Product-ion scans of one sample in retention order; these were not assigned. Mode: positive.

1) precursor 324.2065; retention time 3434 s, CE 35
212.1315 (3), 268.1651 (100)

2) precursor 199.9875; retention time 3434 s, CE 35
158.8594 (100)

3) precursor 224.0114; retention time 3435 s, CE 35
152.1145 (4), 153.1005 (4), 182.9481 (100), 195.9755 (2), 201.0227 (7), 205.1944 (4), 206.2316 (8), 207.1969 (18), 208.1264 (18), 209.2628 (4)

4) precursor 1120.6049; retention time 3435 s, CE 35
666.1830 (8), 778.2296 (11), 889.9800 (100), 1064.2242 (30), 1107.2476 (34)

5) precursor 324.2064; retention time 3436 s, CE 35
212.1399 (3), 268.1828 (100)

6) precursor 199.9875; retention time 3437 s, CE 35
158.8708 (100)

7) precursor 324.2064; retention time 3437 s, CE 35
213.0999 (4), 268.2484 (69), 269.1892 (100), 283.8877 (3), 289.3363 (2), 307.2324 (12)

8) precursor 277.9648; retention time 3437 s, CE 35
94.8703 (3), 120.8627 (3), 144.9888 (4), 160.9801 (8), 175.0133 (3), 177.1776 (4), 182.9616 (8), 193.0285 (14), 219.1823 (31), 220.9171 (3), 222.0291 (3), 231.1353 (20), 232.0812 (5), 235.1898 (100), 237.0213 (71), 241.1212 (7), 245.2270 (5), 246.8212 (4), 249.0035 (15), 259.1903 (23), 260.0636 (39), 263.2140 (5)

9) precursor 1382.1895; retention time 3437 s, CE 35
677.1996 (74), 1102.0131 (31), 1273.1355 (91), 1313.1630 (100)

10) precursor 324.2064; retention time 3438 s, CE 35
212.1359 (4), 268.1642 (100)

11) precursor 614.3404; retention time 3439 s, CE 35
216.0743 (36), 345.3348 (17), 417.0610 (26), 419.1899 (14), 490.4535 (23), 526.5131 (43), 534.2552 (14), 540.2171 (13), 542.3575 (34), 560.2581 (22), 571.2976 (20), 572.6436 (35), 577.7604 (19), 578.7720 (23), 591.8133 (18), 594.0001 (23), 594.9803 (25), 595.9668 (49), 597.1509 (100), 603.9305 (26), 604.8189 (26), 605.7048 (33)

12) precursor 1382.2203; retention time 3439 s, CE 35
1309.6504 (100)

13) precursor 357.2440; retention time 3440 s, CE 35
124.9372 (2), 296.9019 (3), 313.1439 (2), 315.9612 (12), 320.7306 (4), 339.3168 (100), 347.9212 (4)

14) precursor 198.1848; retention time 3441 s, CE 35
66.9703 (17), 69.0376 (66), 71.0103 (15), 71.9592 (21), 78.9337 (21), 80.9963 (57), 83.0246 (94), 86.0346 (23), 93.0303 (37), 95.0091 (47), 96.9046 (100), 100.0707 (37), 106.9787 (71), 111.0767 (44), 114.0832 (44), 121.1026 (57), 124.9837 (27), 128.0727 (31), 135.1424 (13), 142.0846 (12), 157.0904 (32), 180.1214 (30)

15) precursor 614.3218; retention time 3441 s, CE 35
176.8702 (13), 190.0239 (12), 227.2041 (22), 345.8844 (14), 362.1164 (25), 371.1346 (9), 504.6528 (9), 516.1053 (28), 541.5030 (15), 555.7094 (15), 562.9822 (11), 568.0272 (4), 586.0604 (24), 595.5008 (96), 596.3665 (100), 597.0583 (10)

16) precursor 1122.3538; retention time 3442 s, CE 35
554.0084 (2), 658.0042 (4), 666.0059 (3), 667.0199 (3), 745.8270 (2), 766.2328 (6), 778.0945 (14), 779.0814 (3), 790.2946 (9), 858.2455 (7), 878.2275 (34), 890.1849 (39), 891.1599 (9), 947.8989 (3), 985.5347 (5), 990.1421 (100), 991.1908 (10), 1008.4622 (3), 1105.5842 (2)

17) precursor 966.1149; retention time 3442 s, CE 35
532.3271 (12), 623.3040 (9), 717.5495 (17), 760.9904 (42), 827.7904 (30), 855.4982 (18), 861.7390 (28), 891.8054 (36), 912.7138 (100), 921.4974 (42), 922.8048 (11), 947.4314 (27), 948.3340 (7), 964.5710 (32)

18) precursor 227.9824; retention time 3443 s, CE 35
186.9855 (100), 203.8369 (3), 210.1682 (5)

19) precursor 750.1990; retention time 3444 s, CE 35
547.8777 (32), 576.4062 (15), 652.7871 (19), 658.9788 (14), 675.7311 (48), 692.0541 (100), 695.7604 (44), 703.8444 (20), 705.0784 (34), 706.9919 (40), 708.7582 (40), 714.2625 (50), 724.9538 (43), 731.5617 (25), 733.4717 (14), 740.6768 (21)

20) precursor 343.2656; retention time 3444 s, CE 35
302.0121 (5), 325.2285 (100)

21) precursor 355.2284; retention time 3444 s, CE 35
169.0341 (3), 201.0912 (3), 243.2455 (3), 267.0580 (6), 280.9951 (3), 309.2800 (4), 311.2337 (3), 313.8746 (52), 314.8839 (3), 319.2972 (7), 331.7891 (6), 336.3399 (35), 337.2244 (100), 338.0640 (5), 345.7622 (2)

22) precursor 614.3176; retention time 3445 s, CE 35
218.9616 (9), 269.7840 (5), 357.1253 (7), 370.3528 (8), 441.5357 (4), 442.1743 (9), 494.5540 (6), 540.9855 (9), 545.5864 (4), 556.2554 (15), 559.1752 (6), 560.9760 (8), 568.1985 (55), 571.0503 (4), 573.1261 (6), 578.6440 (4), 596.0514 (100), 596.8403 (10), 597.5998 (6), 601.7490 (5), 603.7371 (6), 605.1322 (11)

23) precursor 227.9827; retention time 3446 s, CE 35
186.8552 (100), 209.1559 (2), 210.1048 (7)

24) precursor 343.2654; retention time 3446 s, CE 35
302.1406 (4), 307.2337 (5), 315.3742 (3), 325.3265 (100)

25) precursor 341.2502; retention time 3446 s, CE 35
121.0307 (3), 135.0482 (5), 146.8314 (2), 161.0324 (2), 205.1163 (2), 231.2353 (2), 245.0236 (2), 247.2738 (8), 259.2305 (2), 305.2249 (7), 323.2762 (100)

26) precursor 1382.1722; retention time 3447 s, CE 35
1355.9111 (65), 1357.8784 (63), 1363.2646 (32), 1364.2695 (100)

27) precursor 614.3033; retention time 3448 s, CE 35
214.1459 (5), 370.8712 (7), 397.0417 (11), 412.4597 (15), 439.1638 (6), 478.2937 (5), 502.1945 (7), 549.8408 (21), 560.6802 (15), 567.4648 (16), 568.2670 (15), 572.6337 (16), 574.0674 (34), 578.9619 (8), 580.8247 (32), 586.8495 (17), 590.2274 (15), 595.1597 (27), 596.3299 (100), 596.9894 (54), 598.8851 (8), 606.3939 (16)

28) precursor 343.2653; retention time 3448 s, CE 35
301.7436 (5), 307.2669 (7), 314.3657 (11), 315.3098 (8), 324.7205 (38), 325.3631 (100)

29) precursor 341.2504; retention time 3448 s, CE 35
135.0014 (4), 247.3002 (7), 300.1549 (2), 305.2201 (5), 323.2801 (100)

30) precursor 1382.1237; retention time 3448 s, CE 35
829.4777 (100), 1230.8335 (29), 1378.8616 (76)

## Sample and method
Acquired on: LTQ-FT (Thermo Fisher Scientific)
Sample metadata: blank injection
Project: LC-MS analysis of parsley
